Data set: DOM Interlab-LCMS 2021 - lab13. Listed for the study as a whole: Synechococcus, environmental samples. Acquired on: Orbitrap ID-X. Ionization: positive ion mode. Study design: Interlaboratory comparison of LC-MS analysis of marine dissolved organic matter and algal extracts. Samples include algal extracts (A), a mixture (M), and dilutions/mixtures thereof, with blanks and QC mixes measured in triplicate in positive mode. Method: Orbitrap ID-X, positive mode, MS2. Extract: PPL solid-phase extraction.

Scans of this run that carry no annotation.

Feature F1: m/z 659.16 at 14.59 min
459.74;1000 133.22;927 89.15;864 659.16;578 177.29;293
460.74;238 173.55;197 130.21;95 221.36;66 642.12;59
415.66;58 126.89;55 87.13;54 387.02;53 213.27;51
337.68;51 85.03;49 126.80;48 90.60;47 189.26;46
337.65;46 258.01;45 417.46;45 163.99;45 196.19;43
110.84;42 95.08;40

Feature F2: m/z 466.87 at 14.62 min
449.83;1000 89.15;840 239.39;655 133.22;612 173.54;471
450.83;301 71.16;174 177.29;155 85.19;116 195.32;86
466.87;71 95.18;65 385.56;61 466.82;57 211.41;53
83.17;50 221.36;44 109.21;43 151.25;43 123.24;41
265.25;41 426.12;40 184.18;38 416.27;38 150.12;37
154.96;36 181.95;35

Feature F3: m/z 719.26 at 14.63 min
511.00;1000 529.03;596 512.00;400 173.55;395 530.03;314
284.58;197 266.55;120 244.47;83 173.53;83 285.58;62
267.56;49 338.89;49 89.15;48 95.18;47 376.35;46
492.97;44 215.89;42 233.41;42 98.72;42 289.51;42
400.22;40 158.26;40 260.40;39 272.77;39 417.30;39
140.92;39 117.98;38 92.42;38

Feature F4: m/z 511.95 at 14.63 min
327.53;1000 133.22;666 89.15;629 177.29;188 283.46;117
495.88;80 221.36;49 494.90;47 130.22;37 239.39;33
71.16;32 109.21;22 85.19;22 195.32;20 83.17;19
173.54;18 146.85;17 146.86;16 495.76;16 73.14;16
87.13;15 477.83;15 146.83;14 165.10;13 79.91;13
146.84;13 193.84;13 90.87;13

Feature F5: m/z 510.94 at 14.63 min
89.15;1000 173.54;700 133.22;560 493.90;547 283.46;337
494.90;222 85.19;164 71.16;164 511.01;146 177.29;143
343.47;128 283.56;110 510.94;103 95.18;95 254.50;75
130.22;74 282.56;68 97.20;66 123.17;64 82.83;64
292.87;62 157.10;53 441.26;53

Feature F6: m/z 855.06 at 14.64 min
173.54;1000 313.58;542 337.61;219 359.38;218 299.36;202
576.07;189 594.10;130 539.83;124 415.45;117 419.41;109
355.42;108 223.29;106 562.49;98 285.29;95 314.59;95
420.41;94 360.38;93 716.35;91 480.02;85 225.27;82
848.68;81 806.67;77 308.93;77 195.23;72 157.44;70
173.42;69 193.57;68 121.22;64

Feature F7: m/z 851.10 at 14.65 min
355.42;1000 371.47;476 359.38;475 299.36;434 356.42;407
285.29;348 173.54;240 173.55;225 429.51;208 372.47;196
360.39;167 445.56;150 114.19;144 223.28;133 446.56;129
225.27;118 430.52;96 300.36;85 297.38;84 373.45;81
91.15;73 239.33;65 347.11;64 415.45;61 303.32;59
250.07;57 155.87;57 167.22;55

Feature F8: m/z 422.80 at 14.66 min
405.76;1000 89.15;890 195.32;699 133.22;459 71.16;236
173.54;236 406.76;217 177.29;144 85.19;130 130.22;95
151.25;83 107.18;81 376.67;70 83.17;66 299.59;55
422.72;45 211.41;44 97.20;43 87.13;38 173.53;37
244.74;36 122.89;31 226.08;31 329.21;31 306.72;30
296.30;30 384.80;30 169.17;29

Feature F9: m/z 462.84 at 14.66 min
215.34;1000 245.38;240 173.54;97 297.57;85 216.35;73
83.17;46 445.80;40 201.31;40 189.30;36 73.14;35
183.28;34 246.39;29 185.30;27 111.19;27 139.21;25
173.53;23 162.32;20 89.08;17 125.86;17

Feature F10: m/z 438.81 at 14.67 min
239.39;1000 89.15;520 133.22;422 240.39;90 177.29;74
173.54;71 130.22;59 421.77;56 151.25;44 195.32;43
357.50;25 134.22;18 90.15;16 71.16;16 422.77;15
173.55;14 87.13;12 109.21;11

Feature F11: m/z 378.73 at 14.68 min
89.15;1000 151.25;918 361.69;465 133.22;334 71.16;261
85.19;147 362.69;117 195.32;69 173.54;65 107.18;65
87.13;54 338.68;50 69.14;50 97.20;47 146.85;43
121.22;36 83.17;33 130.22;31 286.42;30 77.55;30
146.84;29 212.06;27 155.19;27 159.06;27 120.94;27
133.87;27 269.01;26

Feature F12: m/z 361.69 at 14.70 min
89.15;1000 151.25;438 173.54;292 85.19;280 71.16;263
133.22;225 173.55;134 130.22;130 64.75;65 183.28;61
279.51;59 70.18;57 72.18;56 187.66;56 300.57;56
76.46;52 105.10;52

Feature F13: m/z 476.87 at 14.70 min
257.43;1000 243.40;345 173.54;274 287.47;133 258.43;104
273.44;96 244.40;79 153.28;67 95.18;58 309.59;56
465.40;55 327.58;53 476.85;52 215.34;52 91.20;50
138.91;48 115.28;47 213.33;46 271.46;45 90.99;43

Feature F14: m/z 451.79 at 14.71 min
239.39;1000 451.79;851 89.15;463 133.22;369 343.47;100
177.29;75 173.55;72 435.80;63 87.13;48 151.25;45
195.32;41 317.51;41 197.39;35 163.29;32 155.22;27
145.27;24 173.54;23 217.32;19 401.48;16 393.13;16
267.05;16 92.99;15 222.85;14 165.11;13 160.82;13

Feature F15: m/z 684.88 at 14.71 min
359.38;1000 429.51;888 355.42;671 430.52;474 239.33;453
173.54;431 114.19;339 225.27;326 684.88;298 299.36;287
360.39;252 167.22;231 382.42;196 285.29;195 356.42;167
91.15;165 173.55;162 190.26;156 373.45;97 240.33;97
411.72;93 339.61;80 538.02;79 295.39;77 343.34;75
490.55;72 685.12;68 419.41;62

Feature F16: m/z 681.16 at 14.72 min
495.76;1000 664.11;755 607.99;620 551.88;525 665.12;430
173.54;357 609.00;332 496.76;317 439.64;248 552.88;224
173.55;86 384.52;71 681.13;71 135.47;63 218.12;59
179.66;58 369.67;56 177.68;56 333.72;53 108.54;53
115.75;53 173.53;53 138.78;51

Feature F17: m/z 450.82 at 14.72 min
87.13;1000 173.54;725 89.15;216 369.51;184 283.54;176
450.77;171 206.09;139 290.69;121 133.22;118 71.16;114
243.90;110 450.83;105 130.85;103 396.37;103 184.64;102
175.32;102 274.50;100 198.74;97 79.64;95 97.63;95
123.24;94 103.78;93 100.12;87 113.09;87 96.72;85

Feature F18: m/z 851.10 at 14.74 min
355.42;1000 299.36;537 359.38;467 371.47;441 356.42;417
285.29;396 429.51;249 173.54;194 372.47;186 114.19;183
223.28;165 225.27;153 445.56;150 360.39;146 300.36;144
286.29;115 167.22;109 446.56;96 190.26;95 430.52;92
382.42;90 373.45;86 322.40;77 91.15;61 297.38;57
239.33;50 326.36;49 383.42;47

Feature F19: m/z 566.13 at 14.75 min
282.56;1000 310.62;883 566.13;496 281.57;262 309.63;257
299.60;254 327.66;234 311.62;208 283.56;199 173.54;78
328.67;62 300.61;56 565.97;34 327.63;20 548.10;14
387.52;13 566.05;13 566.18;12 302.40;11 566.08;11
288.23;11 235.50;11 150.11;11 507.48;10

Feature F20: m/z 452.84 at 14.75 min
239.39;1000 89.15;568 133.22;462 240.39;99 177.29;59
435.80;57 195.32;42 173.55;34 173.54;34 151.25;33
343.47;33 163.29;30 145.27;29 452.79;26 90.15;24
436.81;19 435.77;18 452.84;17 130.22;16 155.22;15
197.39;14 322.96;12 311.36;11 333.38;11 123.86;11
123.10;10 119.90;10 354.89;10

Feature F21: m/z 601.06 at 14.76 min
89.15;1000 133.22;849 415.67;614 173.54;354 601.06;305
177.29;235 560.07;163 416.67;99 561.08;97 130.22;87
221.36;81 355.56;78 425.75;75 87.13;66 95.18;64
327.53;57 504.78;53 193.83;52 134.22;51 117.21;48
243.39;46 258.25;45 256.36;44 101.16;43 241.20;41
109.21;41 347.90;38 355.68;38

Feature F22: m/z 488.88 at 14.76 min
259.45;1000 203.33;538 245.42;529 163.31;326 273.48;301
457.81;293 181.34;232 217.36;177 121.22;174 149.28;171
97.20;165 95.18;161 173.30;151 135.25;149 167.31;142
81.15;137 260.45;135 379.70;102 458.81;92 471.84;92
407.72;82 146.85;70 488.85;60 389.69;57 472.84;57
375.66;56 411.75;55 421.78;49

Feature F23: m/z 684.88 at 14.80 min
359.38;1000 429.51;952 355.42;488 239.33;445 225.27;374
430.52;337 114.19;304 684.88;300 167.22;243 360.39;243
173.54;211 91.15;177 190.26;168 382.42;165 299.36;157
285.29;153 356.42;133 297.57;84 149.19;72 173.55;72
419.41;65 240.33;63 286.29;52 133.22;48 191.78;41
222.95;41 359.21;40 255.28;39

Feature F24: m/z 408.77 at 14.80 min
195.32;1000 89.15;450 133.22;257 173.54;93 196.32;75
177.29;51 151.25;44 197.39;33 391.73;33 107.18;32
90.15;24 71.16;20 392.73;17 130.22;16 85.19;15
95.18;15 134.22;14 174.05;14 68.85;14 86.02;13
320.39;13 383.90;13 210.15;12 270.11;12 70.96;12
79.11;11

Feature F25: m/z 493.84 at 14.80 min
493.84;1000 493.88;134 225.33;79 173.54;47 283.54;36
146.85;36 146.85;32 139.27;29 106.38;28 107.96;28
74.41;27 344.87;27 99.92;27 364.54;26 72.62;26
146.84;25 297.10;25 97.66;25 153.99;24 111.47;23
87.80;23 139.49;22 141.25;22

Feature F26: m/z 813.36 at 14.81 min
313.58;1000 552.05;437 314.59;312 553.05;286 173.55;203
539.82;170 173.54;137 540.83;107 239.47;73 95.18;60
771.00;42 441.02;39 257.50;37 109.21;37 276.56;36
256.48;35 172.01;34 221.19;34 271.56;34 173.56;34
217.62;34 244.95;32 155.35;29 173.53;29 95.86;27
121.65;25 122.10;23 88.86;19

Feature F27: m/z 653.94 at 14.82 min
653.95;1000 579.84;729 580.84;293 594.87;249 535.80;248
621.89;168 503.74;151 465.69;96 480.73;84 536.81;79
595.88;76 173.55;75 622.89;68 593.86;46 504.75;43
561.81;43 173.54;40 466.69;31 551.81;26 481.73;17
654.08;16 566.85;15 562.81;14 479.72;13 507.09;12
341.61;12 116.23;10 420.65;10

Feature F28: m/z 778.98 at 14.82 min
355.42;1000 299.36;816 173.54;802 223.28;540 429.51;432
359.38;427 285.29;399 371.47;311 225.27;230 356.42;222
173.55;193 281.33;177 635.61;162 300.36;160 430.52;150
357.42;142 173.57;141 173.53;134 281.82;131 325.31;130
224.29;125 336.78;124 404.47;121 360.68;115 554.22;115
174.43;111 361.85;111 149.19;109

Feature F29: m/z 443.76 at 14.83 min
443.77;1000 115.19;367 173.54;294 263.50;86 81.15;81
245.47;79 411.70;78 117.15;74 95.18;72 109.21;64
135.25;55 161.29;50 379.64;48 443.72;45 160.23;41
430.82;41 69.14;39 213.36;37 99.11;36 116.61;36
327.25;36 102.99;36 107.07;36 101.74;35 154.41;34
82.07;31

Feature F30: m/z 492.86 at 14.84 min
443.76;1000 173.54;992 363.53;761 115.19;616 475.77;468
492.86;451 173.55;417 444.76;283 83.17;272 117.15;271
343.47;260 243.84;223 228.03;217 419.65;215 91.68;214
357.50;213 208.40;212 145.13;211 102.40;209 89.15;204
253.14;204 79.83;203 152.55;203 468.51;200 92.96;184
72.03;182

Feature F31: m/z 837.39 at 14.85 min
313.58;1000 173.54;567 337.61;375 173.55;321 576.07;312
314.59;300 577.08;258 539.82;166 563.85;150 173.56;139
263.50;138 173.53;124 245.47;106 345.10;103 95.18;98
475.25;94 345.85;94 407.57;93 568.80;89 135.25;84
153.14;77 170.86;76 137.68;68 122.27;62 105.57;56
110.25;51

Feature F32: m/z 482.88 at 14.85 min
283.46;1000 89.15;580 133.22;423 284.46;142 177.29;138
130.22;75 465.84;70 482.88;55 173.54;49 195.32;41
134.22;39 239.39;38 173.55;29 466.84;17 151.25;17
90.15;14 87.13;14 85.19;14 221.36;14

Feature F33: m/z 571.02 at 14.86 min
371.60;1000 133.22;998 89.15;964 177.29;315 571.02;276
173.54;242 372.60;220 134.22;80 87.13;77 553.98;64
283.46;60 221.36;52 130.22;51 178.29;50 371.57;50
90.15;48 327.53;42 90.14;29 173.15;24 451.49;23
367.65;22 132.86;22 266.32;21 553.90;21 261.03;20

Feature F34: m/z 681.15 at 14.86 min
495.76;1000 664.11;753 551.88;510 607.99;505 665.12;467
439.64;402 496.76;340 609.00;249 552.88;229 440.64;106
383.52;60 146.85;53 173.55;43 475.04;41 610.11;38
146.85;37 601.22;36 601.15;35 209.64;34 179.60;33
272.90;32 146.28;32 291.62;31 512.48;31 146.84;30
200.96;30 100.23;29

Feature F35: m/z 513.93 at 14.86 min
89.15;1000 133.22;764 328.53;441 173.55;339 177.29;292
327.53;251 513.93;158 85.19;128 173.54;122 71.16;120
134.22;104 130.22;101 90.15;101 329.53;87 447.79;86
465.82;85 73.10;81 384.62;76 239.39;66 109.21;64
496.89;58 91.07;53 355.88;51 83.95;47 426.78;46

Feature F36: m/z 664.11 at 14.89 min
495.76;1000 551.88;584 607.99;580 664.11;400 439.64;388
496.76;327 173.54;247 609.00;220 552.88;199 383.52;167
440.64;133 327.40;35 384.52;35 227.43;25 659.21;25
176.99;24 514.63;23 408.71;22 566.42;21 103.69;21
311.60;20 198.13;20 133.43;20 642.14;19 164.58;19
91.90;19

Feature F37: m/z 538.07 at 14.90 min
282.56;1000 281.57;328 299.60;311 538.07;248 283.56;214
300.61;71 173.55;22 173.54;11

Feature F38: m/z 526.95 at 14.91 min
327.53;1000 133.22;734 89.15;724 328.53;217 177.29;210
526.95;135 173.54;76 283.46;61 509.91;58 173.55;54
221.36;49 239.39;39 134.22;37 87.13;36 510.92;34
90.15;32 491.86;20 183.36;16 281.03;15 315.80;15
85.19;15 195.43;15 480.49;14 147.95;13 430.05;13
164.06;13 154.17;13 73.04;13

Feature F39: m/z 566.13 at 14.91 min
310.62;1000 282.56;931 566.13;910 309.63;379 281.57;357
299.60;339 327.66;321 311.62;218 283.56;206 328.67;88
300.61;75 565.97;52 548.10;30 173.54;28 549.10;21
566.05;21 146.85;20 310.59;19 146.85;19 173.55;18
492.27;16 439.57;16 310.59;14 200.14;14 566.38;13
111.89;13 531.41;13 335.96;13

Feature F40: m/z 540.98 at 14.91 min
327.53;1000 133.22;925 89.15;862 173.54;274 177.29;235
540.98;233 328.53;227 130.22;94 134.22;92 283.45;70
284.57;66 541.08;64 197.39;55 239.39;49 90.15;46
87.13;46 523.94;44 221.36;41 300.61;37 88.06;30
409.17;29 198.96;29

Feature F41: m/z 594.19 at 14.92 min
310.62;1000 594.19;449 309.63;319 327.66;319 311.62;179
593.99;103 282.56;98 338.68;95 173.54;70 328.67;54
339.68;41 337.69;39 355.68;39 173.55;37 299.60;37
355.72;36 563.80;31 281.57;25 173.55;24 217.73;24
81.88;23 81.15;22 167.21;22 121.23;21 297.00;21
283.56;21 146.52;20 133.22;20

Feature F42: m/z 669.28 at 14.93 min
283.54;1000 311.60;929 312.61;864 284.55;846 173.55;392
173.54;184 588.01;85 112.04;83 130.61;82 109.21;76
327.05;75 84.85;72 87.18;67 206.15;66 164.47;66
172.85;65 189.30;63 240.50;63 96.81;62

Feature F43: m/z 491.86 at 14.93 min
491.86;1000 173.54;779 300.52;360 363.53;336 89.15;231
419.65;184 173.55;178 283.54;156 299.52;119 475.77;116
491.82;103 208.84;92 272.63;82 109.21;80 133.22;77
330.56;73 77.75;70 141.51;70 276.82;69 166.14;68
113.97;67 105.58;67 108.79;66 169.88;65 203.89;64
146.79;64 94.13;63 171.95;63

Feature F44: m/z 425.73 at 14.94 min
425.73;1000 89.15;252 173.54;230 239.39;189 343.47;179
240.39;162 133.22;153 101.16;107 90.15;71 384.54;66
409.72;57 134.22;56 385.54;51 177.29;51 344.48;48
109.21;40 221.78;38 93.62;35 299.22;33 169.90;33
99.62;33 196.18;33 105.09;31 300.78;31 281.21;31
361.37;31 225.27;30

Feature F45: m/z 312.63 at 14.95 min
256.52;1000 173.55;526 312.64;271 312.67;208 173.54;129
297.58;93 114.40;50 156.29;48 88.16;46 245.62;45
75.33;44 197.93;44 274.08;43 221.69;42 97.18;39
129.84;39 75.65;38 147.87;37

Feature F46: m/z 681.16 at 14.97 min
495.76;1000 664.11;829 607.99;552 551.88;551 665.12;529
496.76;364 439.64;336 609.00;291 552.88;257 383.52;88
440.64;86 173.54;66 384.53;18 496.80;11 608.08;11

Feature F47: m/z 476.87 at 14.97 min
229.37;1000 259.41;151 230.38;94 173.54;70 125.22;46
459.82;40 203.33;34 215.34;29 260.42;28 97.20;24
431.79;21 165.27;19 107.19;19 108.55;18 267.04;18
120.03;17 146.85;16 151.25;16 77.83;16 69.14;15
94.45;15 117.98;14

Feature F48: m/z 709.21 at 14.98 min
495.76;1000 664.12;854 551.88;594 665.12;505 608.00;488
439.64;373 496.77;370 173.54;287 609.00;263 552.88;263
383.52;95 440.64;88 709.22;81 173.53;61 173.55;53
86.61;46 166.73;45 460.54;44 431.99;43 593.08;42
620.46;42 268.85;42 497.77;42 437.76;42 349.18;41
242.56;37 114.57;37 225.71;36

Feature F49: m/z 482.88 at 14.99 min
283.46;1000 89.15;594 133.22;472 177.29;144 284.46;134
465.84;51 130.22;49 482.88;42 239.39;41 173.54;36
195.32;36 134.22;35 173.55;23 90.15;20 466.85;18
87.13;17 482.83;13 107.92;11 183.36;11

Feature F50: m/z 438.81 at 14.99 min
239.39;1000 89.15;533 133.22;433 357.50;132 177.29;82
240.39;72 421.77;56 173.54;44 151.25;40 195.32;32
130.22;18 85.19;16 71.16;16 90.15;16 183.36;14
422.78;11 398.57;11 134.22;11

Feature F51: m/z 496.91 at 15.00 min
283.46;1000 89.15;428 133.22;378 177.29;127 284.46;115
173.55;69 496.91;57 130.22;55 479.87;41 173.54;38
239.39;36 197.39;28 195.32;27 71.16;22 480.88;20
134.22;19 76.43;19 84.04;18 425.08;16 116.59;14
455.04;14 74.99;13 70.23;13 85.92;12
